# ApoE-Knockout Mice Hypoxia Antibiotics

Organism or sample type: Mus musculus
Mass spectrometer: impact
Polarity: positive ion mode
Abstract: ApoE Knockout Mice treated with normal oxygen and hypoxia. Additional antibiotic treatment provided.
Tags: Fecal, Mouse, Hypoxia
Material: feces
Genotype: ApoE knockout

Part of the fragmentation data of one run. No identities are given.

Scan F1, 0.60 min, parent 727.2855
121.0276 16
126.0522 19
138.0560 21
167.0332 39
179.0353 14
186.0765 17
197.0437 38
204.0855 28
256.0817 9
274.0919 100
275.0926 12
292.1011 28
300.1190 27
318.1257 15
371.1905 11
399.1866 30
417.1982 14
506.2446 34

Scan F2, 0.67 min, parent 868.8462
121.0277 12
167.0342 18
168.0665 13
186.0761 11
196.0598 12
197.0444 22
204.0880 37
214.0694 12
217.1191 16
256.0796 12
274.0921 100
275.0948 16
292.1014 32
366.1389 12
555.2393 15
573.2517 30
603.2914 15
789.3595 38

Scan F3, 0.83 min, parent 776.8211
126.0560 14
138.0545 15
168.0633 10
172.0616 10
186.0768 12
197.0442 23
201.1277 13
204.0842 12
205.0893 11
215.0514 14
256.0820 11
274.0909 100
275.0923 11
292.1013 15
366.1440 9
417.1972 13
516.2665 14
605.3134 16

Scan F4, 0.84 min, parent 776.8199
121.0282 12
138.0542 21
167.0315 21
168.0650 18
186.0731 11
197.0435 19
204.0885 28
215.0545 16
256.0831 12
274.0926 100
275.0930 15
292.1020 27
377.2007 9
399.1874 20
498.2567 11
516.2642 15
605.3145 35
606.3152 10

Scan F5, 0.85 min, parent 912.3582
167.0342 28
186.0758 16
196.0600 10
197.0425 18
204.0867 28
214.0756 8
215.0526 14
232.0808 8
256.0780 11
274.0912 100
275.0935 14
292.1013 32
293.1062 12
369.1768 10
642.2719 10
660.2833 29
876.3912 25
877.4003 14

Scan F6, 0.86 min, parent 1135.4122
126.0542 10
138.0548 31
167.0350 12
168.0651 66
186.0757 18
197.0437 10
204.0868 100
205.0888 16
256.0811 11
274.0912 100
275.0963 26
292.1008 40
366.1381 82
367.1405 16
454.1555 8
657.2358 36
857.3212 9
1077.4227 14

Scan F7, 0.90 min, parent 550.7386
126.0431 13
138.0523 13
150.0511 17
151.0358 13
166.0539 15
167.0336 25
184.1081 13
185.0930 27
186.0764 16
197.0453 18
202.1163 19
204.0863 32
215.1373 100
217.0829 15
230.1141 27
274.0933 28
426.2334 20
444.2393 33

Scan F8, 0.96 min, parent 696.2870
121.0266 22
126.0538 19
150.0570 17
166.0477 13
167.0348 33
168.0349 17
186.0766 22
197.0437 29
204.0882 23
214.0685 15
215.1368 29
234.1080 14
274.0916 100
275.0919 24
276.0992 16
292.0979 16
435.2046 14
448.2432 21

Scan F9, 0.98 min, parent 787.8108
121.0267 21
138.0538 30
151.0413 23
167.0344 28
168.0624 22
186.0787 29
196.0614 20
197.0423 26
204.0837 48
274.0934 100
292.1001 42
399.1895 18
417.1956 18
476.1356 19
498.2487 19
516.2629 20
605.3151 40
627.3037 18

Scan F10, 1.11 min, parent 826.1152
126.0545 5
146.0589 5
159.0889 5
179.1550 4
188.0709 56
189.0740 9
196.0625 3
205.0957 18
206.0990 6
366.1400 5
420.0634 3
540.0077 5
558.0165 5
621.8514 3
621.9434 9
622.0273 100
623.0298 27
624.0331 6

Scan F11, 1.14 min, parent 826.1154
85.9683 2
101.1053 3
138.0545 5
144.0666 2
151.0399 3
188.0708 41
189.0742 6
203.0482 2
205.0967 14
206.1017 2
274.1007 3
335.1004 2
420.0594 2
622.0273 100
623.0314 20
644.0151 2
652.2239 2

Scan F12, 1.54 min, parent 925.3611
134.0621 21
151.0897 14
168.0665 15
175.0877 18
189.0679 16
204.0879 37
229.1189 16
274.0904 29
292.1030 25
307.1088 47
324.1367 100
325.1399 18
326.1401 16
368.1266 30
369.1276 15
417.2018 15
534.2761 57
535.2764 16

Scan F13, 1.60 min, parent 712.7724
121.0270 31
138.0581 16
167.0363 20
168.0696 21
179.0328 35
196.0613 30
197.0452 31
204.0851 25
219.1329 19
256.0818 23
274.0911 100
282.1095 17
292.1002 31
316.1020 46
318.1276 18
334.1112 19
435.2018 17
537.1902 22

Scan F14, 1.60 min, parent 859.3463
126.0546 15
138.0559 43
145.0499 32
163.0589 32
164.0586 12
167.0351 13
168.0662 39
186.0784 18
204.0861 100
229.1531 14
274.0910 18
292.0998 18
316.1046 13
324.1420 16
368.1945 18
535.2359 16
704.3477 27
705.3369 19

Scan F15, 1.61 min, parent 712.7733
121.0287 31
126.0548 38
167.0332 32
168.0650 29
179.0324 78
186.0753 48
196.0609 28
197.0431 46
201.1224 28
204.0870 75
219.1343 46
256.0781 29
274.0907 91
292.1031 37
316.1017 100
317.1070 28
334.1136 44
435.2049 31

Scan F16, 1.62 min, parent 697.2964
121.0275 19
126.0547 15
138.0542 12
167.0321 13
179.0329 11
186.0743 17
196.0594 12
197.0454 37
204.0867 30
215.0545 13
228.1348 23
256.0797 20
274.0912 100
275.0928 15
292.1003 29
428.2492 17
446.2563 30
449.2044 17

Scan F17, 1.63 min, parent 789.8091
138.0547 42
167.0326 46
168.0672 30
179.0343 22
186.0759 32
197.0460 32
204.0880 70
215.0549 20
227.1054 20
256.0815 23
274.0905 100
275.0967 34
292.1024 44
324.1368 19
344.1812 62
345.1880 19
631.2926 34
632.2900 23

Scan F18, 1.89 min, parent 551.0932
106.0646 100
107.0695 16
160.0429 67
173.0740 21
174.0567 33
191.0811 80
201.0669 40
209.0744 17
213.0648 15
249.0695 30
259.0710 37
267.0798 29
277.0630 25
295.0735 23
312.1002 61
313.1050 19
333.0896 73
334.0966 17

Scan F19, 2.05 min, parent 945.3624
160.0427 100
161.0454 7
162.0392 4
191.0814 12
337.2512 5
350.1159 42
351.1189 9
462.2655 24
463.2695 8
464.2660 3
480.2765 11
481.2779 3
498.2864 6
516.2998 2

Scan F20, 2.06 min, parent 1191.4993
337.2512 13
462.2667 100
463.2691 27
464.2665 8
480.2769 70
481.2798 20
482.2807 5
498.2877 55
499.2899 18
500.2894 5
516.2971 12
517.2999 4
1013.5782 12
1014.5825 8
1031.5854 11
1032.5918 7
1111.5436 8
1112.5460 6

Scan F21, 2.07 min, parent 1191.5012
337.2529 13
462.2663 100
463.2694 32
464.2686 8
480.2764 84
481.2808 26
482.2792 5
498.2871 63
499.2884 21
500.2885 6
516.2982 18
517.3032 6
1013.5755 13
1014.5817 10
1031.5845 13
1032.5929 7
1111.5441 9
1113.5464 5

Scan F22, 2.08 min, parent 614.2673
126.0220 12
159.1160 3
208.0634 8
209.1322 4
227.1432 10
227.1791 3
241.1951 4
319.2399 11
337.2516 46
338.2546 13
352.1568 4
462.2664 100
463.2688 29
464.2650 10
480.2758 18
481.2791 6
498.2850 6
520.2699 3

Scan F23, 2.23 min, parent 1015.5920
126.0215 4
208.0637 3
227.1459 3
319.2398 3
337.2518 20
338.2534 7
462.2668 100
463.2689 28
464.2675 11
478.2599 5
479.2661 4
480.2757 48
481.2791 15
482.2829 4
496.2707 3
498.2864 23
499.2901 7
516.2950 8

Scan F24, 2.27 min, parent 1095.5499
167.0719 10
181.0523 8
184.0739 11
204.0889 11
299.1355 9
355.2635 8
462.2664 100
463.2700 20
464.2795 30
480.2139 10
480.2765 49
481.2786 13
482.2949 10
496.1987 8
498.2823 36
499.2884 9
516.2891 16
806.1949 8

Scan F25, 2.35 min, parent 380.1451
106.0632 86
114.0376 100
146.0616 17
157.0748 15
160.0429 88
173.0704 19
173.1363 15
197.0795 25
201.0692 29
202.1222 40
213.0656 24
217.1436 15
232.1708 19
259.0662 19
261.1021 25
262.0979 15
289.0956 21
333.0843 17

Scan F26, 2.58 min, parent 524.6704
106.0642 27
114.0362 37
160.0426 100
162.0409 13
165.0904 13
173.0702 23
189.0676 8
191.0817 7
201.0665 32
208.1071 8
213.0664 10
217.0635 9
241.0621 8
259.0688 26
279.1141 7
333.0901 45
334.0907 8
335.0916 6

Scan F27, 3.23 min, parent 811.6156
104.1069 19
184.0737 59
185.0768 3
476.3121 6
494.3235 100
495.3260 20
496.3293 4

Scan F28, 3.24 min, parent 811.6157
104.1072 20
184.0737 71
185.0761 2
476.3135 7
477.3162 2
494.3235 100
495.3268 24
496.3298 4

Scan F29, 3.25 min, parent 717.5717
98.9869 5
104.1078 5
124.9988 4
162.0778 7
167.0371 5
184.0736 23
252.2723 6
282.2776 34
283.2816 16
300.2903 34
301.2958 10
318.2314 5
318.2997 100
319.3007 30
320.3047 8
420.2761 9
442.1914 4
647.3259 4

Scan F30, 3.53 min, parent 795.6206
104.1070 20
184.0735 77
185.0770 4
258.1108 3
313.2721 2
478.3287 9
479.3327 2
496.3392 100
497.3416 25
498.3441 6

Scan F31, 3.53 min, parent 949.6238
104.1066 11
184.0736 37
185.0758 2
478.3288 6
496.3393 100
497.3424 23
498.3452 5

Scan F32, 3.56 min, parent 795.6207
104.1068 23
184.0735 76
185.0755 5
258.1100 3
313.2746 3
478.3306 9
479.3312 3
496.3391 100
497.3417 34
498.3446 6

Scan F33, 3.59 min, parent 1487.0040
104.1071 7
184.0738 9
478.3293 3
496.3406 100
497.3431 21
498.3461 4
599.4388 3
991.6727 62
992.6760 25
993.6779 8

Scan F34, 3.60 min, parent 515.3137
86.0965 4
104.1072 44
146.9823 26
176.9925 2
184.0732 3
216.9775 3
240.0963 3
313.2735 28
314.2764 4
415.2198 3
459.2479 100
460.2507 12
478.3296 6

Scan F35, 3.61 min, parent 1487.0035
104.1070 8
184.0738 9
478.3290 3
496.3409 100
497.3435 20
498.3452 4
599.4386 2
991.6725 54
992.6758 23
993.6791 7

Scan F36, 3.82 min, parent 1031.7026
104.1064 26
184.0735 61
185.0774 5
492.3442 7
504.3438 6
505.3466 2
510.3545 88
511.3577 29
512.3599 4
518.3179 2
522.3541 100
523.3567 29
524.3629 5
532.3363 6
544.3374 6
613.4500 3
625.4558 2
1031.7003 24

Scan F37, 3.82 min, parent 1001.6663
104.1070 24
184.0734 39
480.3446 18
481.3477 5
482.3559 4
496.3407 7
504.3440 8
505.3476 2
510.3570 6
522.3547 100
523.3579 29
524.3610 6

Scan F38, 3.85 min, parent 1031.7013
104.1067 33
105.1106 3
184.0737 64
185.0764 5
258.1082 3
492.3426 5
504.3443 7
510.3547 93
511.3572 30
512.3618 6
522.3546 100
523.3573 29
524.3613 8
544.3391 2
1031.7015 33

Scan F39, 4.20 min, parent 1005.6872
104.1065 3
184.0734 100
185.0755 9
506.3546 2
524.3699 51
525.3734 12
526.3762 2

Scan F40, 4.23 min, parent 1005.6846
104.1067 11
184.0735 33
506.3584 5
524.3702 100
525.3723 31
526.3755 5

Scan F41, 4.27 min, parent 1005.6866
104.1071 10
184.0737 21
506.3589 3
524.3713 100
525.3735 25
526.3757 4

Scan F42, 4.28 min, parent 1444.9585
104.1071 6
184.0718 11
341.3046 45
342.3045 9
421.2740 4
464.2473 3
464.3148 17
465.3172 6
482.3218 100
483.3249 31
484.3242 9
506.3580 4
524.3719 17
525.3721 10
526.3868 5
546.3517 8
547.3586 3
1069.6816 5

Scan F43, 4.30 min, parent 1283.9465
104.1070 7
184.0739 100
185.0758 5
506.3586 3
524.3706 35
525.3737 9
526.3778 2
758.5703 3
759.5686 3
760.5853 23
761.5898 12
762.5877 3
1283.9471 10

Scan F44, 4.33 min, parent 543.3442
86.0968 3
104.1074 37
146.9820 21
164.9914 3
341.3051 22
342.3064 3
443.2530 4
487.2787 100
488.2814 10
506.3590 3

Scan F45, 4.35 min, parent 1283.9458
104.1070 9
184.0736 100
185.0765 6
506.3570 3
524.3713 39
525.3710 10
546.3512 3
758.5601 4
760.5865 27
761.5880 12
762.5903 3
1281.9277 2
1283.9445 11

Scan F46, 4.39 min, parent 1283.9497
104.1062 8
125.0022 2
184.0729 100
185.0760 11
487.2814 4
506.3668 2
524.3685 36
525.3734 16
546.3517 6
547.3502 3
758.5721 3
759.5668 5
760.5860 22
761.5861 15
762.5628 3
782.5746 4
783.5528 3
1283.9498 16

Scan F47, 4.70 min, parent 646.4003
165.0897 5
184.0736 5
199.0219 13
451.3498 2
468.3603 3
469.3638 100
470.3669 35
471.3727 7
472.3758 2
627.3862 6
646.3969 9

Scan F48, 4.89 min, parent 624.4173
165.0911 16
166.0945 2
289.9432 2
331.9563 3
393.9690 3
413.9788 3
415.9753 4
455.9883 4
475.9941 3
477.9899 8
540.0059 14
558.0146 5
622.0287 100

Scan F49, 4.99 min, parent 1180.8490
184.0737 100
185.0757 5
758.5709 2
760.5829 24
761.5859 12
762.5834 2

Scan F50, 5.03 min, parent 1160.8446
86.0965 5
146.9819 36
184.0729 7
577.5190 5
578.5229 4
579.5234 3
599.5004 22
600.5051 5
721.4805 4
723.4926 25
724.4919 20
725.4948 3
780.4730 3
780.5569 8
781.5442 4
782.5660 100
783.5673 34
784.5694 12

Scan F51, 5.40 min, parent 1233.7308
126.0553 4
138.0566 7
144.0664 9
168.0662 7
184.0736 4
186.0759 41
187.0784 5
204.0865 85
205.0889 10
222.0977 3
282.2811 2
366.1400 100
367.1425 22
368.1404 3
526.4799 4
527.4783 3
544.4918 8
782.5694 4

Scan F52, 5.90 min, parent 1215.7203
126.0576 6
138.0197 4
138.0543 12
139.0570 6
144.0665 10
186.0770 36
187.0801 8
204.0862 100
205.0886 7
366.1407 82
367.1417 20
368.1450 5
490.4579 7
508.4597 11
509.4780 9
783.5651 5
1197.6949 6
1198.7358 6

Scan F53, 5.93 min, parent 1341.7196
98.0296 4
126.0554 5
127.0568 4
138.0559 5
144.0663 6
145.0676 4
168.0670 6
186.0746 20
204.0858 63
205.0924 7
282.2763 6
366.1381 100
367.1421 29
446.0938 11
447.1045 8
572.3890 5
572.5246 10
573.5216 7

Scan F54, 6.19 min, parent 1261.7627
126.0546 5
138.0553 6
144.0663 10
168.0662 5
186.0764 41
187.0791 3
204.0868 76
205.0896 6
366.1390 100
367.1421 16
368.1452 4
554.5117 2
572.5244 5
573.5259 3

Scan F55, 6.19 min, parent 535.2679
137.1275 4
199.1181 4
300.3110 4
342.3571 4
435.2509 4
437.2846 4
448.2307 3
463.2401 4
463.2807 4
474.2159 4
476.2617 5
492.2152 4
507.2742 9
508.2861 5
509.2927 5
510.2512 3
520.2483 4
535.2698 100

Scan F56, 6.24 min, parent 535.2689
184.0796 3
278.1769 4
422.8846 3
434.2427 4
435.2422 9
436.2616 4
447.2191 6
449.2355 11
463.2509 5
463.2831 8
476.2549 6
477.2372 4
506.2298 6
507.2774 12
508.2484 10
509.2903 16
510.3010 4
535.2686 100

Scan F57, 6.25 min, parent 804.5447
86.0973 4
146.9815 36
164.9914 4
184.0734 100
185.0765 4
601.5123 3
603.5347 7
621.4829 8
622.4873 4
623.4959 8
624.4987 2
625.5162 16
626.5187 2
745.4749 7
746.4793 3
747.4900 5
749.5121 10
804.5462 7

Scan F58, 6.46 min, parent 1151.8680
146.9800 11
184.0726 100
185.0735 6
599.4185 5
599.5037 10
600.5063 6
697.4737 4
723.4852 9
724.4902 7
756.5447 4
760.5828 18
761.5840 10
769.5560 4
774.5837 5
782.5667 35
783.4843 4
783.5721 16
784.5701 8

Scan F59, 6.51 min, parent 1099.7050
126.0557 9
138.0579 9
144.0646 15
168.0672 3
184.0704 5
186.0753 33
187.0771 5
204.0876 100
205.0902 13
222.0980 3
282.2789 9
366.1421 13
528.1948 3
536.5082 3
554.5110 16
555.5164 7
572.5231 32
573.5220 8

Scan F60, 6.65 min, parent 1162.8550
146.9808 31
184.0739 100
185.0753 10
577.5283 10
599.5031 17
600.5032 8
695.4620 8
723.5037 13
745.4687 7
760.5836 9
761.4444 7
774.5916 6
782.4168 6
782.5631 47
783.5701 20
784.5768 17
805.5378 9
808.5862 10

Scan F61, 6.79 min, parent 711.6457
124.9987 6
142.0637 7
147.9456 7
150.8640 6
177.0188 7
184.0379 8
184.0736 100
185.0746 42
186.0799 17
189.0737 6
202.0944 6
252.2717 6
264.2616 10
265.2729 6
292.2914 9
333.1971 7
435.3384 7
655.4481 6

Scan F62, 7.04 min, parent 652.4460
178.1219 3
184.0727 10
218.1540 100
219.1557 11
282.2737 2
435.3003 76
436.3037 29
437.3141 4
636.4180 2

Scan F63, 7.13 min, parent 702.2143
167.0555 28
184.0730 100
223.0648 67
225.0442 26
285.0058 32
299.0596 55
300.0614 20
303.0205 14
341.0183 17
355.0712 90
356.0677 44
357.0658 17
358.0678 14
359.0286 60
360.0334 22
361.0229 18
373.0778 16
429.0842 17

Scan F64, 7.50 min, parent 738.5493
89.0626 4
90.0690 4
117.0919 5
125.0023 3
161.1271 4
184.0722 34
185.0778 5
186.0781 5
187.0783 3
191.0888 3
217.1184 4
291.2154 3
350.1983 4
362.2741 3
485.3332 5
576.4952 4
597.4475 3
738.5479 100

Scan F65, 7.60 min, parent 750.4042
103.0732 5
146.9845 6
159.0962 5
166.0888 4
184.0731 51
185.0795 6
217.2005 4
340.6792 4
539.3323 4
571.4686 13
571.5096 4
665.4167 4
695.4723 7
700.5105 4
709.3797 100
710.3827 49
711.3795 48
712.3884 12

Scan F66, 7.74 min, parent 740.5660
117.0921 12
146.9833 12
165.0969 8
175.1333 7
184.0746 19
184.1746 7
232.1320 10
238.1598 8
244.1684 8
315.1801 8
339.2259 8
349.2575 7
447.2914 10
486.3347 6
515.4588 10
710.9333 7
738.4990 7
740.5677 100

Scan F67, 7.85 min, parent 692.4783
91.9326 3
133.0842 3
175.1349 3
184.0702 4
216.1339 5
244.1656 4
258.1855 100
259.1896 27
260.1911 3
310.3115 3
441.9576 3
458.2734 3
459.3696 4
475.3293 25
476.3332 11
514.6671 3
657.6274 3
690.6064 4

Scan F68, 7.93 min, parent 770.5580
86.0964 6
95.0846 3
124.9962 4
146.9812 16
158.1005 3
175.1331 3
184.0736 100
185.0756 14
576.4951 4
585.4802 4
597.4812 3
599.5044 3
709.4718 4
715.4124 4
721.4760 3
758.5778 4
759.5667 3
760.5790 3

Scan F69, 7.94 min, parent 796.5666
146.9808 37
164.9896 10
165.0879 9
184.0731 100
185.0784 21
324.1373 30
369.1324 10
611.4584 7
612.4860 8
613.5085 10
721.4695 10
723.4986 9
737.4956 12
749.4957 7
763.2414 8
780.5462 12
794.5252 8
796.5714 9
